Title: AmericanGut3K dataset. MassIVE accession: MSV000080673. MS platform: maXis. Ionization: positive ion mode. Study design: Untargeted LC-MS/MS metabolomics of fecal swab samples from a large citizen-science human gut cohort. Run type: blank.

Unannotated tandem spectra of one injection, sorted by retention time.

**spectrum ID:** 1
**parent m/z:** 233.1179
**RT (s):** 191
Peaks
220.110|100
211.055|88
212.949|88
140.925|85
215.126|83
124.076|78
156.984|78
192.091|78
222.113|78
198.962|75

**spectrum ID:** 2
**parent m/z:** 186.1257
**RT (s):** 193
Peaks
163.115|100
145.104|68
181.126|32
146.108|25
127.094|23
131.085|15
164.116|14
128.095|11
107.051|10
75.027|10

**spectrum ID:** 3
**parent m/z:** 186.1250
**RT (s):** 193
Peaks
163.114|100
145.103|41
127.094|38
181.128|19
75.026|11
164.113|9
99.061|8
157.099|6
130.082|5
131.082|4

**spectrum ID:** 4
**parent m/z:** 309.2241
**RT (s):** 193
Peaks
117.090|100
307.211|50
121.013|33
289.203|28
309.225|26
223.119|24
173.014|21
153.002|16
137.017|14
139.006|13

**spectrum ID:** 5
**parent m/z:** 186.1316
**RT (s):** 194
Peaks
163.115|100
145.104|69
186.133|30
127.094|22
181.124|19
75.026|8
144.095|7
146.110|5
91.054|5
121.068|5

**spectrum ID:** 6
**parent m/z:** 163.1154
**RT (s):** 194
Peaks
163.113|100
130.071|33
149.049|29
140.058|20
97.995|18
75.024|16
84.960|15
137.056|14
142.065|14
146.103|14

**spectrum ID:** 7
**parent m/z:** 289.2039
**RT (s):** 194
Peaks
137.008|100
223.116|90
153.003|72
121.015|64
171.012|25
205.103|24
123.011|23
224.122|22
239.107|21
159.113|14

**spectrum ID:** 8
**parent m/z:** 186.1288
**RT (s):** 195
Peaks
163.115|100
145.106|32
127.093|27
181.124|19
186.133|19
75.025|14
161.097|7
159.082|7
79.021|6
182.131|6

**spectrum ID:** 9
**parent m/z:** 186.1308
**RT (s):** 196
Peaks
163.115|100
145.104|47
127.094|28
181.123|18
164.119|11
186.133|11
75.025|9
157.104|8
146.105|6
89.044|5

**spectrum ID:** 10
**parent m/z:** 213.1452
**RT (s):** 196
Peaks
213.145|100
111.037|11
195.117|11
111.083|10
187.122|9
114.057|8
197.053|8
127.033|8
135.116|8
156.080|7

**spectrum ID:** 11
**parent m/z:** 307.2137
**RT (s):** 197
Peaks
307.210|100
121.014|79
137.011|57
117.090|48
223.120|40
205.106|34
289.200|31
171.015|31
175.137|27
305.152|20

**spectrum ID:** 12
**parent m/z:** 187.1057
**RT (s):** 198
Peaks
163.115|100
127.094|48
164.115|27
145.106|24
181.126|17
75.027|14
159.118|11
157.099|10
79.022|9
131.086|9

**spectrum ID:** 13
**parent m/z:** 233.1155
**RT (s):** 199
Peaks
233.114|100
219.069|17
197.055|12
155.067|12
211.954|12
204.095|10
215.110|10
118.075|10
214.095|9
161.050|9

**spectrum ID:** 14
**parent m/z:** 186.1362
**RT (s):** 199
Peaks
163.115|100
145.105|71
127.093|20
181.128|11
182.125|8
164.116|6
180.164|6
75.030|6
131.083|6
117.067|5

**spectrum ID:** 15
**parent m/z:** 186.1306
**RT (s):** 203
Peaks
163.115|100
145.104|56
127.094|33
186.132|23
181.129|15
164.118|8
146.107|7
157.102|7
75.026|7
89.042|6

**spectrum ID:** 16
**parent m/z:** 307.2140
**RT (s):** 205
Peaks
307.212|100
137.008|67
153.004|66
121.012|42
239.110|37
223.121|34
171.016|31
118.998|25
289.199|23
205.116|19

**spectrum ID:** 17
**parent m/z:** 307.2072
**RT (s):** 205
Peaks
137.009|100
153.005|94
121.012|62
289.203|56
223.115|53
119.000|51
206.112|31
221.104|27
155.019|26
305.171|24

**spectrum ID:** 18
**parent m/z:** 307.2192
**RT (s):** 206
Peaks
121.014|100
289.203|77
153.004|56
155.019|56
137.006|53
205.111|53
171.014|48
223.118|37
206.105|34
95.050|27

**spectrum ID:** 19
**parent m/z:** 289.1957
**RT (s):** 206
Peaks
223.117|100
137.008|82
121.013|79
153.005|47
155.020|46
171.013|31
205.106|26
239.112|24
138.011|18
172.018|16

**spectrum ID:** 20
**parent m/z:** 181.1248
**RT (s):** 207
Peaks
181.122|100
81.071|12
79.056|11
163.110|10
163.128|8
123.078|7
135.119|7
125.051|7
169.085|6
129.073|6

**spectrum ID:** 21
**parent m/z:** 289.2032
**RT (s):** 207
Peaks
121.013|100
223.116|81
137.007|78
153.004|43
171.013|42
224.116|31
118.997|28
239.111|27
205.109|21
289.205|19

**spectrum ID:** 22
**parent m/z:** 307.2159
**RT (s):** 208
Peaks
307.211|100
137.008|42
121.013|38
223.116|26
153.005|26
171.015|22
155.017|18
305.172|18
205.104|11
206.108|10

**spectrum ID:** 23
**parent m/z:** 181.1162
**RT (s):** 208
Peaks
167.055|100
165.107|87
148.043|84
163.089|78
119.085|73
145.111|71
95.086|69
122.036|67
123.113|67
132.964|64

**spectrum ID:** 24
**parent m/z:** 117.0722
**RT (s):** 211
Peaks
117.069|100
115.055|22
91.053|4
98.061|3

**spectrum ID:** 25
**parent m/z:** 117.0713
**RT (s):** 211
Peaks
117.070|100
115.053|17
76.932|2
91.053|2

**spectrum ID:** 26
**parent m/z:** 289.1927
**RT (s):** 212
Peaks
121.014|100
137.009|80
171.014|53
153.003|47
223.120|33
239.115|25
139.005|19
154.001|18
155.021|16
122.016|15

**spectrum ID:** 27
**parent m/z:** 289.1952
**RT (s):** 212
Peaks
137.008|100
121.013|71
153.003|65
171.016|64
223.118|60
239.111|55
205.107|30
118.997|15
221.102|13
172.017|13

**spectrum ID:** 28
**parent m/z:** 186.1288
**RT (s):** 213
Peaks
163.115|100
145.104|28
127.093|24
181.124|13
75.026|11
157.101|10
159.112|3

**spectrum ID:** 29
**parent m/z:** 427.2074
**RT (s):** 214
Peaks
427.208|100
223.064|15
263.144|14
200.098|14
125.096|11
177.103|11
246.152|10
137.096|10
328.029|9
94.074|8

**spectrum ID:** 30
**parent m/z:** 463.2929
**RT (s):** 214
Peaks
407.003|100
223.028|98
241.160|92
365.182|90
376.019|83
299.114|75
225.110|71
299.249|71
284.075|69
403.024|69

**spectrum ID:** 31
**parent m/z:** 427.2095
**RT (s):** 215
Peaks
427.210|100
263.146|27
409.993|16
425.279|10
86.099|10
163.118|10
281.069|10
387.014|10
117.069|9
237.084|9

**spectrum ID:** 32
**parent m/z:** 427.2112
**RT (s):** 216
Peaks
427.209|100
376.972|14
263.035|14
200.100|12
296.104|12
239.896|11
352.104|11
140.044|11
263.143|11
425.114|10

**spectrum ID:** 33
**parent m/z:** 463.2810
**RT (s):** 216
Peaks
419.157|100
461.268|98
213.070|96
265.147|77
311.160|63
136.975|61
215.056|61
427.301|61
120.079|60
190.928|60

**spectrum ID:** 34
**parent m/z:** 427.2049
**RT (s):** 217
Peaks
402.165|100
263.147|87
151.087|85
351.122|85
281.192|77
327.120|77
187.112|74
425.253|70
193.119|68
264.141|68

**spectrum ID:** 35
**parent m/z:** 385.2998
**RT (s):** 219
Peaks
367.271|100
117.091|86
175.133|51
368.274|18
176.136|12
233.175|11
367.190|8
252.204|7
247.126|7
383.203|6

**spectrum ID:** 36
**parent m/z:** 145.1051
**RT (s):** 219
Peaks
145.102|100
117.070|25
84.960|10
116.060|10
121.968|9
118.072|8
79.022|8
99.028|8
121.019|8
143.086|7

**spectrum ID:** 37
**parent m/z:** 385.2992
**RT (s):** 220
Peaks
367.270|100
117.092|76
175.133|56
233.175|25
368.274|24
251.184|10
118.093|9
383.185|6
197.088|5
176.137|5

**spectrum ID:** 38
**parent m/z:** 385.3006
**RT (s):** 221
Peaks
367.268|100
117.091|62
175.132|39
368.274|22
233.177|16
176.135|5
193.141|5
118.095|5
309.228|4
101.095|4

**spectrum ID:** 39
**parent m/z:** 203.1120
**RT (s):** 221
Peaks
203.112|100
200.099|19
171.056|10
153.068|9
174.090|8
173.084|8
112.990|7
156.983|7
131.036|7
185.154|6

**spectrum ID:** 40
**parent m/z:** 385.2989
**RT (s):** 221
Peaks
367.269|100
117.091|42
175.134|32
368.273|15
233.177|11
251.183|7
118.094|5
234.176|5
193.147|5
99.083|4

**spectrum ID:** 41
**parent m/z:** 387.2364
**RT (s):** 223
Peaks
387.236|100
368.274|4
117.093|4
331.207|2
118.097|2
369.269|1
385.250|1
260.036|1
341.137|1
275.115|1

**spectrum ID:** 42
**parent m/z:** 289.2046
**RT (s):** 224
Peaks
137.009|100
121.013|99
223.119|86
153.003|70
171.014|53
205.113|43
155.019|31
239.114|21
265.075|19
118.997|16

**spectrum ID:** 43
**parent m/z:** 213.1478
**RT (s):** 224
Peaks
213.148|100
167.144|13
195.119|11
149.051|11
121.101|10
182.069|9
125.055|7
142.080|7
133.099|7
151.061|7

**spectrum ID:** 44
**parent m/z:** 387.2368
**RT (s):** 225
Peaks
387.236|100
153.052|3
385.282|2
211.113|2
242.121|2
269.125|2
209.075|2
349.161|2
139.084|2
385.222|2

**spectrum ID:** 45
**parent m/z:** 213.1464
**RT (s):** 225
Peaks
213.146|100
143.993|9
196.087|7
83.085|6
189.115|6
197.086|6
117.075|5
177.133|5
178.137|5
154.130|5

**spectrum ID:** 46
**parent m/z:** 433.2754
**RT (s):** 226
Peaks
433.276|100
117.074|18
219.139|17
197.020|16
417.216|16
171.080|14
363.130|13
177.094|12
316.159|12
413.070|12

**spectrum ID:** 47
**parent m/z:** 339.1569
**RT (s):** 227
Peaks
339.159|100
87.043|23
117.093|16
337.204|15
285.139|11
337.063|11
337.157|9
291.102|8
273.101|8
321.154|8

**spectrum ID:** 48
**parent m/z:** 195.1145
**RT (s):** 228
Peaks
195.115|100
154.948|12
135.051|10
133.085|9
177.158|9
97.989|9
107.072|9
179.095|9
184.098|9
84.996|8

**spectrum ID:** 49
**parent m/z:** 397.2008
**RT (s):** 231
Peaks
397.198|100
395.186|12
271.113|8
292.182|8
339.155|7
199.157|7
143.090|6
173.116|6
131.073|6
379.135|6

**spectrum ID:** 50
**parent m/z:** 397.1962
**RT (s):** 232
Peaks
397.197|100
395.238|20
173.097|19
119.089|13
191.034|11
344.171|11
395.177|11
254.282|11
111.040|10
266.056|10

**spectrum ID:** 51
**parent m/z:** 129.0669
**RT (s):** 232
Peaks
129.069|100
79.018|8

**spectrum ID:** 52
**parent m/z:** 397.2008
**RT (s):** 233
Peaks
397.196|100
395.195|13
123.076|11
99.079|9
163.075|8
291.193|7
157.101|7
161.019|7
351.756|7
89.061|6

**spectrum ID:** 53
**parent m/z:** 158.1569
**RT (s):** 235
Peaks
158.154|100
131.088|26
106.993|10
128.070|8
116.977|7
102.090|7
105.071|5
116.056|5
129.071|4

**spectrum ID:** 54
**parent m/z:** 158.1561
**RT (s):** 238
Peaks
158.154|100
129.068|18
102.092|14
156.041|11
91.055|9
106.033|9
90.977|8
128.062|8
134.992|7
116.973|7

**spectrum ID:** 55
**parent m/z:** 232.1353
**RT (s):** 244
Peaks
232.134|100
174.090|22
129.069|17
203.115|14
215.086|14
216.092|14
143.083|13
138.067|11
173.044|11
175.115|9

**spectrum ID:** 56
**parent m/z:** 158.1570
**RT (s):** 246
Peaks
158.153|100
142.078|12
129.068|11
105.066|8
79.023|7
90.055|7
91.052|6
143.001|6
148.053|6
115.058|5

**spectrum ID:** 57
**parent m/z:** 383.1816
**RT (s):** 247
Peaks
383.186|100
381.185|12
284.141|10
178.080|9
123.085|9
122.024|8
131.073|8
267.158|8
108.054|8
167.999|8

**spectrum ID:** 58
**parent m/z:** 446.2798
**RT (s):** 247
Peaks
446.278|100
158.071|12
317.156|8
207.032|8
299.196|8
323.180|8
193.100|7
373.179|7
385.192|7
234.094|7

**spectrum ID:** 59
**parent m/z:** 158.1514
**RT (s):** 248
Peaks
158.155|100
131.084|12
129.069|10
80.024|5
114.970|5
141.069|5
143.896|5
115.051|5
128.062|4
133.920|4

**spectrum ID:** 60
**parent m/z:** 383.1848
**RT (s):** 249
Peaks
383.184|100
163.104|9
121.104|8
145.096|7
141.072|7
84.046|7
220.105|7
165.092|6
223.107|6
366.227|6

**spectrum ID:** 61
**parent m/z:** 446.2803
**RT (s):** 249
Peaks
446.281|100
444.224|6
131.035|5
359.008|5
157.065|5
199.164|5
129.071|4
139.080|4
273.256|4
275.192|4

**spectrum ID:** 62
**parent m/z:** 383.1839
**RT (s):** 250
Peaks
383.186|100
129.069|15
381.171|13
381.213|9
111.041|9
277.130|9
111.080|8
381.143|8
115.079|8
257.104|8

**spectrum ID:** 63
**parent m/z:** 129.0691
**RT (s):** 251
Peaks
129.070|100
114.979|4
126.049|4
88.979|4
116.970|3

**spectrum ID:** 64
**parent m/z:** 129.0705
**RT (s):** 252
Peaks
129.069|100
116.021|5
127.051|4

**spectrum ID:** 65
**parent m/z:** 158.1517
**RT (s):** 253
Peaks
158.154|100
102.090|12
129.072|11
106.992|7
115.052|7
155.061|7
131.052|7
134.058|6
131.088|5
116.062|5

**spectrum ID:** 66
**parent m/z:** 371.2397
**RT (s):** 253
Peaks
371.239|100
369.170|12
337.178|10
369.253|10
91.054|8
353.223|8
135.080|7
229.102|7
251.164|7
121.062|7

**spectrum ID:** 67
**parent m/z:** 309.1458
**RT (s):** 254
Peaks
309.147|100
229.100|6
307.191|6
275.197|5
91.056|5
105.033|5
175.111|5
151.076|4
293.134|4
191.089|4

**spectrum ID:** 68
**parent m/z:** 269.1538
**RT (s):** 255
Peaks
91.054|100
119.084|44
133.061|16
151.076|15
269.154|11
209.172|7
105.033|7
97.067|6
147.122|6
117.071|6

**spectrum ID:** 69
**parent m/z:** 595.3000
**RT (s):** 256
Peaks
309.147|100
310.145|26
269.150|11
99.987|9
309.195|7
563.292|6
502.985|6
136.974|6
305.134|6
580.264|6

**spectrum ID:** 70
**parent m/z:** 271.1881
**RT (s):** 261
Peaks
271.188|100
255.162|10
195.138|7
258.140|2
127.080|1
235.101|1
139.075|1
100.047|1
254.250|1
119.083|1

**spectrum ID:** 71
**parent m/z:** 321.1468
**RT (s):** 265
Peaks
321.146|100
215.940|5
139.113|4
155.106|4
287.143|4
141.067|3
261.132|3
219.088|3
248.048|3
91.057|3

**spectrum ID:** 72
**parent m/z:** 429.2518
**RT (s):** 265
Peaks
237.115|100
411.237|89
293.176|70
411.303|54
409.272|52
189.881|47
101.063|46
150.110|46
329.113|46
162.121|43

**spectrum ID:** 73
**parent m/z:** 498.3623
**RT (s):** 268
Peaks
483.352|100
117.092|83
175.133|51
115.074|29
233.174|29
498.362|26
131.069|26
291.217|17
484.356|17
234.179|15

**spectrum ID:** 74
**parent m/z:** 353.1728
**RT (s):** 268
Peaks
353.171|100
351.255|9
351.210|8
109.102|7
331.297|7
173.128|6
225.194|6
181.102|5
123.112|5
156.061|5

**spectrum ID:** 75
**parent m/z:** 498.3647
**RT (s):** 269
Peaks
498.363|100
117.092|61
175.132|59
483.349|28
233.174|26
115.076|25
481.330|20
291.215|16
289.201|11
231.156|10

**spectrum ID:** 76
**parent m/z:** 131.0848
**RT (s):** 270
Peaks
131.087|100
86.097|27
117.069|9
91.053|8
129.061|5

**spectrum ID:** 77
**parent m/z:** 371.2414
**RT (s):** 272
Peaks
371.240|100
353.174|13
216.088|12
329.192|12
215.084|11
228.099|11
369.160|11
129.070|10
337.192|10
117.069|10

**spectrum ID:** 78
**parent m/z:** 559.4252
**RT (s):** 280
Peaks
541.395|100
117.091|100
175.132|72
559.424|34
233.176|31
542.396|28
291.216|17
99.080|12
234.180|9
292.221|8

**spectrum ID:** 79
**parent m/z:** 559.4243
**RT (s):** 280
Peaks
541.395|100
117.091|95
175.132|62
559.424|45
542.399|33
233.173|30
291.218|20
99.081|10
349.257|10
176.134|9

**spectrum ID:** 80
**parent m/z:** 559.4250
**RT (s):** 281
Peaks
541.395|100
117.091|88
175.133|61
559.424|43
233.174|42
542.394|26
291.215|20
349.258|7
292.216|6
99.080|5

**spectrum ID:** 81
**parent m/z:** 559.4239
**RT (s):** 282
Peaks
541.395|100
117.091|72
175.133|54
559.425|41
233.174|36
542.400|29
291.217|20
176.137|9
349.257|9
118.094|7

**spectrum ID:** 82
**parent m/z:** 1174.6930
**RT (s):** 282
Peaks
1174.693|100
425.241|76
538.326|76
669.417|57
556.335|56
1043.588|56
443.258|46
212.165|44
214.083|36
771.472|23

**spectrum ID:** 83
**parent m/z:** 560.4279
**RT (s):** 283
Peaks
558.421|100
541.395|87
117.091|72
175.133|50
233.175|33
542.395|22
291.216|13
349.260|12
118.094|8
234.181|7

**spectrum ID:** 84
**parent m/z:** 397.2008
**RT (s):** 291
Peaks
397.199|100
395.174|13
339.081|6
129.073|5
175.001|5
380.311|5
395.222|4
341.145|4
214.997|3
279.146|3

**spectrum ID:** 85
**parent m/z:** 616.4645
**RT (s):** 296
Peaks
616.469|100
599.437|46
245.939|34
175.133|29
600.437|29
117.088|27
247.932|26
289.945|23
246.924|23
291.218|22

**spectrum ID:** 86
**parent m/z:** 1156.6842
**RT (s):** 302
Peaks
1156.683|100
945.525|20
425.242|19
538.324|18
556.332|16
669.418|15
212.165|14
488.269|13
214.082|11
443.252|10

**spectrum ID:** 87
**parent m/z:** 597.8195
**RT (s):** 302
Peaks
117.091|100
175.133|60
233.175|40
597.821|29
115.075|9
99.079|7
118.094|7
291.216|6
492.249|6
184.171|5

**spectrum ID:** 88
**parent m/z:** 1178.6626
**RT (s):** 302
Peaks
1178.667|100
1158.682|13
1157.670|11
715.444|6
1159.699|6
946.524|5
212.165|5
299.199|5
556.317|4
598.318|4

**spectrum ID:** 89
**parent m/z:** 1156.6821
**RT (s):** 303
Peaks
1156.683|100
669.419|26
212.165|25
538.323|23
425.243|23
945.519|22
601.355|18
443.250|15
488.275|14
556.334|13

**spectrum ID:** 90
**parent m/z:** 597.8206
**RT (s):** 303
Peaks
117.091|100
175.134|76
233.174|55
597.816|54
291.219|22
349.259|9
115.074|8
118.093|8
469.241|8
357.152|7

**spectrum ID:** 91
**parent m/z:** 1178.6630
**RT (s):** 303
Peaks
1178.667|100
1157.694|13
1158.675|12
557.334|9
596.330|8
489.273|7
602.356|7
601.349|6
1160.655|6
1175.648|6

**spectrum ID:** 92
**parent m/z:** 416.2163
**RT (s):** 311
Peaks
119.086|100
135.080|15
120.087|11
416.216|8
133.064|7
136.083|4
211.165|4
148.120|3
107.088|3
334.199|3

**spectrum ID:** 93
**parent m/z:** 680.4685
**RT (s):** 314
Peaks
680.464|100
677.432|8
335.165|7
369.208|6
678.430|6
265.169|6
259.157|5
641.008|5
347.172|5
107.049|4

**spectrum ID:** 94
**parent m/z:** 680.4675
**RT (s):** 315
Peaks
680.464|100
677.401|4
335.168|3
606.895|3
267.168|3
150.977|3
494.253|3
663.438|3
678.431|3
335.135|3

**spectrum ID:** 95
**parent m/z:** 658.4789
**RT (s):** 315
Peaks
117.091|100
175.133|60
233.175|35
291.217|14
115.079|11
658.482|11
349.251|8
407.309|8
176.136|8
351.200|7

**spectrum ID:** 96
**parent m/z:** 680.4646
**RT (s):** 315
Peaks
680.465|100
494.279|2
660.489|2
678.196|2
659.043|2
369.224|1
596.026|1

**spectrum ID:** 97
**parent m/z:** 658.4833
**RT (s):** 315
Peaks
117.090|100
175.133|65
233.175|38
291.216|15
658.482|13
99.079|10
349.264|10
118.099|7
115.074|7
176.137|5

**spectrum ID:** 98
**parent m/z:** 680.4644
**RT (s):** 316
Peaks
680.465|100
677.516|3

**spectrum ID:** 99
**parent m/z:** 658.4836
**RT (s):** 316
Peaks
117.091|100
175.133|78
233.176|40
291.215|16
658.491|14
349.257|11
118.093|10
176.133|8
115.075|7
407.294|6

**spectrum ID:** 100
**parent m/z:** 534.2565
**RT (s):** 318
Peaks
155.070|100
534.258|64
345.158|34
517.222|26
431.189|24
454.753|19
242.101|16
517.154|15
413.173|14
513.048|14

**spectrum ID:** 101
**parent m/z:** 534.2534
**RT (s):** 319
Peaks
155.070|100
431.191|43
241.106|33
518.234|22
259.116|21
345.160|20
432.198|16
517.224|15
173.077|14
327.146|12

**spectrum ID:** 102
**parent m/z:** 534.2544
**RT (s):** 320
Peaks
155.070|100
534.256|43
517.230|33
345.158|23
431.186|18
518.225|16
173.080|16
241.118|15
259.120|15
156.079|14

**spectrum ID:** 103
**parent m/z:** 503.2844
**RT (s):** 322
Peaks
503.285|100
501.332|15
399.234|11
469.066|9
486.156|7
233.174|7
501.703|7
418.268|7
468.575|7
222.152|6

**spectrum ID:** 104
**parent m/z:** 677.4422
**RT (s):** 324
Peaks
677.448|100
674.505|51
117.091|31
367.192|27
675.506|24
175.136|19
118.095|9
335.162|8
657.474|8
349.261|6

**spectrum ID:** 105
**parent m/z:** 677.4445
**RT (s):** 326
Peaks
677.445|100
367.187|13
675.498|10
674.506|10
117.092|9
657.472|6
175.133|4
233.177|4
658.492|3
176.142|3

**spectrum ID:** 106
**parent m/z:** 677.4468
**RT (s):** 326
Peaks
677.445|100
674.495|9
367.185|6
675.517|6
175.134|4
117.092|4
335.167|4
657.481|2
193.148|2
259.251|1

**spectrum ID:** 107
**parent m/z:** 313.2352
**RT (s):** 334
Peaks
313.234|100
113.065|13
279.229|13
311.220|13
197.141|8
165.131|7
297.212|7
193.099|6
95.084|6
159.081|6

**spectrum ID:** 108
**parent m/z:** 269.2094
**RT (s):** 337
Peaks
269.209|100
222.154|8
251.190|7
91.052|7
97.067|7
238.094|7
155.145|6
215.102|6
152.060|5
149.134|5

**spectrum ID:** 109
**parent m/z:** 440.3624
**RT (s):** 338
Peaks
423.332|100
173.157|62
440.363|26
424.341|24
115.109|20
117.091|17
133.085|16
177.127|13
283.180|13
423.189|13

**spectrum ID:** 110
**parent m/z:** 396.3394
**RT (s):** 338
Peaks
379.308|100
239.149|23
89.061|19
133.087|16
380.312|14
381.309|7
379.245|6
243.092|5
176.154|5
231.065|5

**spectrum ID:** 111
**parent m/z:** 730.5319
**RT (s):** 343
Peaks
730.533|100
115.075|22
379.193|18
117.094|17
715.521|13
175.132|10
133.085|10
99.081|9
697.557|8
227.128|6

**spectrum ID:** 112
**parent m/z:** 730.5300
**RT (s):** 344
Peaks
730.537|100
117.091|38
379.186|38
115.074|25
233.171|22
175.131|13
367.272|10
380.188|10
715.540|8
163.115|8

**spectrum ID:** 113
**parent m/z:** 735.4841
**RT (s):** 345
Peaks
735.489|100
379.187|33
732.541|5
380.194|4
733.557|2
731.527|2
117.089|2
115.075|2
397.240|2
733.527|2

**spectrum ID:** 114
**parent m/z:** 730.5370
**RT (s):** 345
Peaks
730.536|100
379.187|71
115.076|52
233.175|44
117.088|29
291.212|23
175.130|21
249.182|12
713.495|12
253.175|11

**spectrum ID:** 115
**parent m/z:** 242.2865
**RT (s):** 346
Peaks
242.284|100
85.102|10
81.071|5
227.199|5
162.973|4
209.087|4
223.205|4
173.065|3
185.132|3
215.135|3

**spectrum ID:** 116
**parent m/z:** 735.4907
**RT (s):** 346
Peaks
735.486|100
379.189|15
380.196|5
117.091|4
339.221|4
193.112|3
699.379|2
699.429|2
350.301|2
245.045|2

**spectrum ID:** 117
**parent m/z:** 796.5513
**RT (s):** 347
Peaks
796.546|100
793.524|9
779.521|7
792.600|6
753.089|6
267.204|6
450.280|6
793.966|6
416.213|5
259.152|5

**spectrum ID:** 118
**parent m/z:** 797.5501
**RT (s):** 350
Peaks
795.543|100
797.551|13
